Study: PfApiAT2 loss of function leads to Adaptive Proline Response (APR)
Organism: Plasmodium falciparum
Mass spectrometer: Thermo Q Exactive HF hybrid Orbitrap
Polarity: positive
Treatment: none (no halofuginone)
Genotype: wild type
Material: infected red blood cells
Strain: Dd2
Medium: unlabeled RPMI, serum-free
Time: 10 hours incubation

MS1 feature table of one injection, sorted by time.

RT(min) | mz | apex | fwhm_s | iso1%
2.02 | 333.299 | 5.0e5 | 3 | -
2.02 | 350.326 | 4.2e5 | 3 | -
2.02 | 287.139 | 3.5e5 | 3 | 30
2.02 | 505.327 | 3.1e5 | 4 | -
2.03 | 345.144 | 5.0e5 | 5 | -
2.03 | 340.320 | 3.7e5 | 2 | -
2.03 | 343.164 | 2.9e5 | 3 | -
2.03 | 225.196 | 8.4e5 | 2 | 14
2.03 | 397.378 | 7.5e5 | 2 | 29
2.03 | 228.232 | 5.5e5 | 3 | -
2.03 | 127.112 | 5.1e5 | 4 | -
2.03 | 335.294 | 4.2e5 | 3 | -
2.03 | 113.060 | 3.0e5 | 7 | -
2.04 | 319.284 | 1.7e6 | 2 | 17
2.04 | 249.206 | 1.2e6 | 2 | 15
2.04 | 336.310 | 1.1e6 | 2 | 18
2.04 | 600.353 | 9.7e5 | 2 | 41
2.04 | 256.263 | 7.8e5 | 2 | 25
2.04 | 627.244 | 5.1e5 | 4 | 37
2.04 | 278.247 | 5.1e5 | 3 | 23
2.04 | 605.308 | 3.9e5 | 2 | 52
2.04 | 599.249 | 3.7e5 | 4 | 43
2.04 | 152.070 | 3.5e5 | 6 | -
2.04 | 139.075 | 3.4e5 | 6 | -
2.04 | 225.148 | 3.3e5 | 6 | -
2.04 | 540.332 | 2.3e6 | 2 | 34
2.04 | 220.082 | 1.7e6 | 2 | 9
2.04 | 414.320 | 6.1e5 | 2 | 28
2.04 | 285.123 | 3.9e5 | 4 | -
2.04 | 371.123 | 3.8e5 | 2 | -
2.04 | 464.430 | 3.4e5 | 2 | 36
2.05 | 307.247 | 9.2e5 | 2 | 14
2.05 | 400.305 | 8.4e5 | 2 | 25
2.05 | 169.086 | 5.7e5 | 6 | -
2.05 | 172.115 | 5.2e5 | 2 | -
2.05 | 366.300 | 9.1e5 | 4 | 24
2.05 | 166.086 | 7.9e5 | 3 | -
2.05 | 392.242 | 3.9e5 | 2 | -
2.05 | 151.096 | 3.4e5 | 6 | -
2.05 | 95.086 | 2.2e6 | 1 | -
2.05 | 200.201 | 1.8e6 | 2 | -
2.05 | 291.216 | 1.3e6 | 2 | -
2.05 | 234.162 | 7.1e5 | 2 | -
2.05 | 291.252 | 4.9e5 | 4 | 23
2.05 | 233.174 | 4.4e5 | 2 | -
2.05 | 277.237 | 4.3e5 | 2 | -
2.05 | 394.352 | 3.7e5 | 3 | -
2.05 | 308.242 | 2.9e5 | 2 | -
2.06 | 631.275 | 1.2e6 | 3 | 33
2.06 | 380.336 | 7.4e5 | 2 | -
2.06 | 101.060 | 5.5e5 | 3 | -
2.06 | 236.162 | 5.0e5 | 2 | -
2.06 | 235.154 | 3.4e5 | 2 | -
2.06 | 338.289 | 3.2e5 | 2 | -
2.06 | 72.043 | 3.2e5 | 1 | -
2.06 | 183.078 | 6.7e5 | 2 | -
2.06 | 266.172 | 5.7e5 | 2 | -
2.06 | 294.242 | 4.4e5 | 2 | -
2.06 | 99.080 | 3.8e5 | 3 | -
2.06 | 494.191 | 3.8e5 | 4 | -
2.07 | 584.357 | 2.8e6 | 2 | 45
2.07 | 95.086 | 2.7e6 | 2 | 8
2.07 | 268.227 | 2.4e6 | 2 | 16
2.07 | 333.144 | 2.3e6 | 2 | 22
2.07 | 350.305 | 2.3e6 | 2 | 29
2.07 | 776.471 | 2.0e6 | 2 | 50
2.07 | 732.446 | 1.9e6 | 2 | 43
2.07 | 370.331 | 1.7e6 | 2 | 22
2.07 | 368.315 | 1.7e6 | 4 | 23
2.07 | 155.106 | 1.5e6 | 2 | -
2.07 | 123.081 | 1.3e6 | 6 | -
2.07 | 688.419 | 1.3e6 | 2 | 50
2.07 | 348.289 | 1.3e6 | 3 | 30
2.07 | 229.193 | 1.3e6 | 3 | -
2.07 | 183.138 | 1.2e6 | 2 | -
2.07 | 353.047 | 1.1e6 | 2 | 17
2.07 | 324.289 | 1.1e6 | 3 | -
2.07 | 141.091 | 1.1e6 | 3 | -
2.07 | 129.091 | 1.1e6 | 3 | -
2.07 | 361.138 | 1.0e6 | 2 | 19
2.07 | 151.111 | 1.0e6 | 2 | -
2.07 | 135.117 | 1.0e6 | 3 | -
2.07 | 149.931 | 9.5e5 | 2 | -
2.07 | 149.132 | 9.2e5 | 2 | -
2.07 | 528.234 | 9.1e5 | 2 | 30
2.07 | 111.081 | 9.0e5 | 3 | -
2.07 | 207.159 | 8.2e5 | 8 | -
2.07 | 221.190 | 8.0e5 | 3 | -
2.07 | 97.065 | 8.0e5 | 4 | -
2.07 | 375.154 | 7.9e5 | 2 | -
2.07 | 183.101 | 7.1e5 | 9 | -
2.07 | 238.216 | 7.1e5 | 2 | -
2.07 | 296.258 | 7.0e5 | 3 | 26
2.07 | 167.106 | 6.7e5 | 10 | -
2.07 | 377.045 | 6.4e5 | 1 | -
2.07 | 107.086 | 6.3e5 | 3 | -
2.07 | 188.957 | 6.2e5 | 2 | -
2.07 | 482.228 | 6.1e5 | 2 | -
2.07 | 396.331 | 5.7e5 | 2 | -
2.07 | 293.195 | 5.6e5 | 2 | -
2.07 | 440.357 | 5.4e5 | 2 | -
2.07 | 613.264 | 5.3e5 | 2 | -
2.07 | 137.132 | 5.3e5 | 2 | -
2.07 | 384.310 | 5.3e5 | 2 | -
2.07 | 111.117 | 5.1e5 | 2 | -
2.07 | 154.086 | 5.0e5 | 4 | -
2.07 | 363.310 | 4.9e5 | 2 | -
2.07 | 267.159 | 4.7e5 | 6 | -
2.07 | 453.369 | 4.6e5 | 2 | -
2.07 | 596.509 | 4.5e5 | 2 | -
2.07 | 496.207 | 4.2e5 | 2 | -
2.07 | 331.128 | 4.1e5 | 4 | -
2.07 | 640.535 | 4.1e5 | 2 | -
2.07 | 386.326 | 4.1e5 | 2 | -
2.07 | 482.405 | 4.1e5 | 2 | -
2.07 | 678.362 | 4.0e5 | 2 | -
2.07 | 282.242 | 3.8e5 | 2 | -
2.07 | 181.122 | 3.4e5 | 8 | -
2.07 | 143.106 | 3.4e5 | 3 | -
2.07 | 319.128 | 3.3e5 | 2 | -
2.07 | 227.805 | 3.3e5 | 2 | -
2.07 | 382.295 | 3.2e5 | 2 | -
2.07 | 195.138 | 3.0e5 | 7 | -
2.07 | 228.590 | 3.0e5 | 2 | -
2.07 | 423.357 | 2.9e5 | 1 | -
2.07 | 419.351 | 2.9e5 | 3 | -
2.07 | 364.284 | 2.9e5 | 2 | -
2.07 | 628.383 | 2.9e6 | 2 | 41
2.07 | 716.435 | 2.6e6 | 2 | 43
2.07 | 212.165 | 1.8e6 | 2 | -
2.07 | 151.148 | 1.7e6 | 2 | -
2.07 | 240.195 | 1.6e6 | 2 | 24
2.07 | 133.101 | 1.5e6 | 2 | -
2.07 | 272.221 | 1.5e6 | 2 | -
2.07 | 181.026 | 1.4e6 | 3 | -
2.07 | 760.461 | 1.4e6 | 2 | 65
2.07 | 215.164 | 1.3e6 | 3 | 14
2.07 | 437.373 | 1.3e6 | 2 | -
2.07 | 81.070 | 1.3e6 | 2 | -
2.07 | 258.206 | 1.3e6 | 2 | -
2.07 | 121.101 | 1.2e6 | 3 | -
2.07 | 488.358 | 1.2e6 | 2 | 34
2.07 | 147.116 | 1.1e6 | 2 | -
2.07 | 239.200 | 1.1e6 | 2 | -
2.07 | 208.169 | 1.1e6 | 2 | -
2.07 | 532.384 | 1.1e6 | 2 | 35
2.07 | 147.931 | 1.0e6 | 2 | -
2.07 | 438.377 | 1.0e6 | 2 | -
2.07 | 480.295 | 9.7e5 | 2 | 30
2.07 | 123.117 | 8.3e5 | 3 | -
2.07 | 209.117 | 8.3e5 | 3 | -
2.07 | 424.362 | 8.0e5 | 2 | -
2.07 | 382.316 | 7.9e5 | 2 | -
2.07 | 83.085 | 7.7e5 | 2 | -
2.07 | 401.341 | 7.2e5 | 5 | 39
2.07 | 245.174 | 7.2e5 | 2 | -
2.07 | 165.127 | 7.2e5 | 2 | -
2.07 | 385.346 | 7.1e5 | 2 | 36
2.07 | 436.269 | 6.7e5 | 2 | 33
2.07 | 576.410 | 6.4e5 | 2 | 37
2.07 | 180.174 | 6.3e5 | 2 | -
2.07 | 105.070 | 6.3e5 | 2 | -
2.07 | 298.273 | 6.3e5 | 2 | -
2.07 | 85.065 | 6.1e5 | 3 | -
2.07 | 190.957 | 6.0e5 | 2 | -
2.07 | 471.379 | 5.9e5 | 2 | 35
2.07 | 172.133 | 5.7e5 | 4 | -
2.07 | 125.096 | 5.4e5 | 3 | -
2.07 | 172.169 | 5.3e5 | 2 | -
2.07 | 191.143 | 5.2e5 | 2 | -
2.07 | 468.389 | 5.2e5 | 2 | -
2.07 | 347.159 | 5.0e5 | 3 | -
2.07 | 512.415 | 4.5e5 | 2 | -
2.07 | 458.347 | 4.4e5 | 3 | -
2.07 | 684.559 | 4.4e5 | 2 | -
2.07 | 212.092 | 4.3e5 | 3 | -
2.07 | 183.174 | 4.2e5 | 3 | -
2.07 | 225.185 | 4.0e5 | 3 | -
2.07 | 394.222 | 4.0e5 | 2 | -
2.07 | 113.096 | 3.7e5 | 2 | -
2.07 | 645.291 | 3.7e5 | 2 | -
2.07 | 409.342 | 3.7e5 | 2 | -
2.07 | 454.373 | 3.6e5 | 2 | -
2.07 | 391.149 | 3.5e5 | 2 | -
2.07 | 127.075 | 3.5e5 | 5 | -
2.07 | 502.373 | 3.5e5 | 2 | -
2.07 | 410.346 | 3.4e5 | 2 | -
2.07 | 526.431 | 3.4e5 | 2 | -
2.07 | 752.398 | 3.4e5 | 2 | 70
2.07 | 552.483 | 3.3e5 | 2 | -
2.07 | 266.211 | 3.3e5 | 2 | -
2.07 | 452.394 | 3.1e5 | 2 | -
2.07 | 377.170 | 3.0e5 | 2 | -
2.07 | 217.107 | 2.9e5 | 20 | -
2.07 | 508.456 | 2.9e5 | 2 | -
2.07 | 284.221 | 2.9e5 | 1 | -
2.08 | 229.180 | 2.1e6 | 3 | 15
2.08 | 186.149 | 2.1e6 | 2 | 13
2.08 | 227.212 | 2.0e6 | 2 | -
2.08 | 181.159 | 1.9e6 | 2 | 14
2.08 | 198.149 | 1.5e6 | 2 | 17
2.08 | 119.086 | 1.3e6 | 2 | -
2.08 | 163.148 | 1.2e6 | 2 | -
2.08 | 118.065 | 1.2e6 | 10 | -
2.08 | 199.169 | 1.1e6 | 3 | 18
2.08 | 444.331 | 1.1e6 | 2 | 32
2.08 | 210.185 | 1.1e6 | 2 | -
2.08 | 137.096 | 1.0e6 | 3 | -
2.08 | 209.153 | 1.0e6 | 2 | -
2.08 | 115.076 | 1.0e6 | 3 | -
2.08 | 524.322 | 9.6e5 | 2 | 34
2.08 | 97.101 | 9.5e5 | 2 | -
2.08 | 169.122 | 9.0e5 | 3 | -
2.08 | 165.164 | 7.9e5 | 2 | -
2.08 | 797.530 | 6.8e5 | 3 | -
2.08 | 568.347 | 6.7e5 | 2 | 35
2.08 | 426.342 | 6.5e5 | 2 | -
2.08 | 270.242 | 6.3e5 | 1 | -
2.08 | 282.204 | 6.2e5 | 2 | -
2.08 | 245.138 | 6.0e5 | 2 | -
2.08 | 314.305 | 5.9e5 | 2 | -
2.08 | 72.043 | 5.6e5 | 1 | -
2.08 | 251.164 | 5.2e5 | 5 | -
2.08 | 230.174 | 5.1e5 | 2 | -
2.08 | 173.132 | 4.9e5 | 2 | -
2.08 | 467.372 | 4.5e5 | 2 | -
2.08 | 383.330 | 4.5e5 | 2 | -
2.08 | 207.174 | 4.5e5 | 2 | -
2.08 | 153.091 | 4.4e5 | 9 | -
2.08 | 251.200 | 4.2e5 | 2 | -
2.08 | 237.185 | 4.0e5 | 3 | -
2.08 | 289.248 | 3.9e5 | 2 | -
2.08 | 170.154 | 3.7e5 | 3 | -
2.08 | 387.303 | 3.5e5 | 1 | -
2.08 | 517.367 | 3.5e5 | 2 | -
2.08 | 107.070 | 3.5e5 | 20 | -
2.08 | 252.195 | 3.4e5 | 2 | -
2.08 | 227.164 | 3.2e5 | 3 | -
2.08 | 332.294 | 3.2e5 | 3 | -
2.08 | 235.169 | 3.1e5 | 2 | -
2.08 | 283.107 | 3.0e5 | 2 | -
2.08 | 612.504 | 2.9e5 | 2 | -
2.08 | 184.169 | 2.9e5 | 3 | -
2.08 | 201.204 | 2.9e5 | 2 | -
2.08 | 369.351 | 1.4e6 | 6 | 27
2.08 | 627.534 | 1.3e6 | 3 | 40
2.08 | 273.253 | 1.2e6 | 3 | -
2.08 | 651.534 | 1.0e6 | 2 | 47
2.08 | 493.388 | 5.6e5 | 2 | -
2.08 | 771.514 | 5.3e5 | 3 | -
2.08 | 170.117 | 4.9e5 | 2 | -
2.08 | 224.164 | 4.9e5 | 2 | -
2.08 | 139.111 | 4.2e5 | 5 | -
2.08 | 135.080 | 4.2e5 | 3 | -
2.08 | 114.092 | 3.9e5 | 49 | -
2.08 | 621.487 | 3.9e5 | 2 | -
2.08 | 213.196 | 3.8e5 | 2 | -
2.08 | 249.184 | 3.7e5 | 3 | -
2.08 | 649.518 | 3.3e5 | 2 | -
2.08 | 223.169 | 3.3e5 | 3 | -
2.09 | 623.502 | 1.3e6 | 2 | 44
2.09 | 653.549 | 5.6e5 | 2 | 52
2.09 | 658.540 | 4.5e5 | 6 | -
2.09 | 795.513 | 4.4e5 | 3 | 45
2.09 | 774.533 | 2.9e5 | 3 | -
2.09 | 207.138 | 2.9e5 | 4 | -
2.09 | 792.573 | 1.2e6 | 3 | 51
2.09 | 597.487 | 1.1e6 | 4 | 55
2.09 | 790.557 | 1.0e6 | 3 | 56
2.09 | 775.547 | 8.5e5 | 3 | 49
2.09 | 613.558 | 7.6e5 | 6 | -
2.09 | 788.542 | 6.7e5 | 3 | 41
2.09 | 640.586 | 6.5e5 | 20 | -
2.09 | 798.533 | 3.9e5 | 3 | -
2.09 | 186.213 | 3.8e5 | 1 | -
2.09 | 160.023 | 3.4e5 | 16 | -
2.09 | 314.276 | 3.3e5 | 6 | -
2.10 | 130.159 | 2.1e6 | 2 | 12
2.10 | 605.549 | 1.8e6 | 3 | 38
2.10 | 600.506 | 1.4e6 | 3 | -
2.10 | 764.541 | 3.6e5 | 3 | -
2.10 | 190.086 | 2.9e5 | 4 | -
2.10 | 636.555 | 1.6e6 | 6 | 47
2.10 | 230.140 | 1.6e6 | 8 | 19
2.10 | 634.539 | 9.8e5 | 6 | 52
2.10 | 610.539 | 9.5e5 | 10 | 46
2.10 | 573.487 | 7.6e5 | 3 | 38
2.10 | 773.531 | 6.4e5 | 3 | -
2.10 | 341.304 | 5.6e5 | 7 | -
2.10 | 662.570 | 4.9e5 | 6 | 45
2.10 | 83.060 | 4.3e5 | 6 | -
2.10 | 589.519 | 4.2e5 | 4 | 51
2.10 | 591.534 | 4.1e5 | 3 | -
2.10 | 165.087 | 3.9e5 | 7 | -
2.10 | 749.531 | 3.8e5 | 4 | 53
2.10 | 214.079 | 3.7e5 | 8 | -
2.10 | 146.081 | 2.9e5 | 15 | -
2.11 | 638.571 | 2.6e6 | 6 | 39
2.11 | 612.555 | 1.9e6 | 13 | -
2.11 | 313.273 | 1.8e6 | 11 | -
2.11 | 284.331 | 1.5e6 | 7 | 20
2.11 | 660.555 | 1.0e6 | 6 | 36
2.11 | 337.273 | 7.3e5 | 6 | -
2.11 | 766.557 | 6.3e5 | 3 | 42
2.11 | 747.516 | 3.6e5 | 2 | -
2.11 | 641.590 | 3.6e5 | 17 | -
2.11 | 686.570 | 3.3e5 | 3 | -
2.11 | 632.523 | 3.3e5 | 7 | 53
2.11 | 608.524 | 3.2e5 | 4 | -
2.11 | 147.076 | 3.0e5 | 7 | -
2.11 | 186.230 | 3.3e5 | 2 | -
2.12 | 74.096 | 2.2e6 | 3 | -
2.13 | 122.081 | 3.5e5 | 6 | -
2.13 | 340.046 | 3.2e5 | 13 | -
2.13 | 83.576 | 2.9e5 | 7 | -
2.13 | 549.488 | 2.9e5 | 5 | -
2.14 | 214.081 | 2.9e5 | 1 | -
2.15 | 550.628 | 4.6e5 | 7 | -
2.16 | 187.218 | 3.1e5 | 6 | -
2.16 | 74.096 | 2.6e6 | 3 | -
2.16 | 130.159 | 2.2e6 | 2 | -
2.16 | 334.331 | 5.7e5 | 6 | -
2.17 | 80.948 | 4.2e5 | 14 | -
2.17 | 214.079 | 3.5e5 | 23 | -
2.19 | 265.003 | 6.3e5 | 21 | -
2.19 | 108.081 | 5.4e5 | 11 | -
2.19 | 338.050 | 3.7e5 | 15 | -
2.19 | 163.133 | 1.4e6 | 115 | -
2.20 | 130.159 | 1.0e6 | 10 | -
2.21 | 102.128 | 8.3e5 | 5 | -
2.24 | 102.128 | 9.6e5 | 1 | -
2.24 | 666.602 | 3.0e5 | 13 | 45
2.31 | 250.987 | 2.0e6 | 33 | 3
2.31 | 127.050 | 4.4e5 | 15 | -
2.34 | 504.323 | 2.1e6 | 10 | 34
2.34 | 532.355 | 1.0e6 | 8 | -
2.34 | 102.128 | 7.9e5 | 2 | -
2.35 | 487.297 | 1.0e6 | 12 | -
2.36 | 533.358 | 3.6e5 | 7 | -
2.37 | 488.300 | 3.6e5 | 9 | -
2.37 | 102.128 | 7.8e5 | 2 | -
2.38 | 256.227 | 9.9e5 | 9 | 17
2.38 | 273.253 | 8.2e5 | 8 | 22
2.38 | 250.177 | 7.0e5 | 8 | -
2.38 | 230.202 | 3.8e5 | 6 | -
2.39 | 333.144 | 3.2e5 | 16 | -
2.40 | 193.159 | 3.1e6 | 9 | 14
2.40 | 175.148 | 1.6e6 | 9 | 15
2.40 | 207.159 | 4.5e5 | 11 | 10
2.40 | 229.180 | 3.5e5 | 7 | -
2.41 | 244.190 | 2.6e6 | 9 | 14
2.41 | 301.118 | 7.8e5 | 18 | -
2.42 | 109.101 | 5.3e5 | 12 | -
2.42 | 161.132 | 4.7e5 | 8 | -
2.43 | 197.153 | 9.8e5 | 9 | -
2.43 | 179.143 | 7.9e5 | 10 | 16
2.43 | 95.086 | 3.6e5 | 11 | -
2.45 | 200.164 | 1.3e6 | 10 | 14
2.45 | 666.131 | 4.9e5 | 8 | -
2.45 | 186.149 | 4.3e5 | 13 | -
2.50 | 74.352 | 3.9e5 | 7 | -
2.51 | 198.149 | 3.1e5 | 12 | -
2.52 | 255.243 | 4.3e5 | 1 | -
2.52 | 354.336 | 3.0e5 | 3 | 24
2.56 | 630.192 | 5.3e5 | 7 | -
2.58 | 181.158 | 4.5e5 | 15 | -
2.58 | 172.133 | 4.2e5 | 15 | -
2.58 | 127.050 | 8.6e5 | 10 | 7
2.58 | 361.139 | 3.8e5 | 16 | -
2.62 | 74.096 | 2.0e6 | 1 | -
2.63 | 251.185 | 3.4e5 | 17 | -
2.63 | 532.355 | 8.3e5 | 1 | 38
2.63 | 108.081 | 6.8e5 | 21 | -
2.63 | 355.063 | 3.5e5 | 13 | -
2.64 | 199.169 | 3.6e5 | 15 | -
2.68 | 113.035 | 3.2e5 | 11 | -
2.69 | 674.133 | 1.1e6 | 10 | 41
2.69 | 74.352 | 9.3e5 | 3 | -
2.69 | 74.463 | 3.3e5 | 3 | -
2.71 | 74.352 | 1.1e6 | 2 | -
2.71 | 74.351 | 4.1e5 | 5 | -
2.72 | 74.574 | 3.3e5 | 5 | -
2.73 | 108.081 | 5.0e5 | 6 | -
2.73 | 74.463 | 4.5e5 | 3 | -
2.76 | 650.157 | 6.2e5 | 17 | -
2.76 | 74.352 | 1.4e6 | 3 | -
2.78 | 74.463 | 5.5e5 | 2 | -
2.78 | 72.460 | 4.1e5 | 6 | -
2.79 | 74.352 | 1.5e6 | 2 | -
2.79 | 74.574 | 4.0e5 | 5 | -
2.81 | 74.096 | 9.5e5 | 2 | -
2.82 | 616.154 | 9.6e5 | 10 | -
2.82 | 74.352 | 1.6e6 | 3 | -
2.82 | 616.134 | 7.4e5 | 12 | -
2.82 | 668.187 | 7.4e5 | 20 | -
2.82 | 74.463 | 5.8e5 | 7 | -
2.82 | 74.574 | 4.4e5 | 13 | -
2.82 | 72.460 | 4.2e5 | 6 | -
2.85 | 74.096 | 9.9e5 | 2 | -
2.86 | 655.153 | 1.3e6 | 20 | -
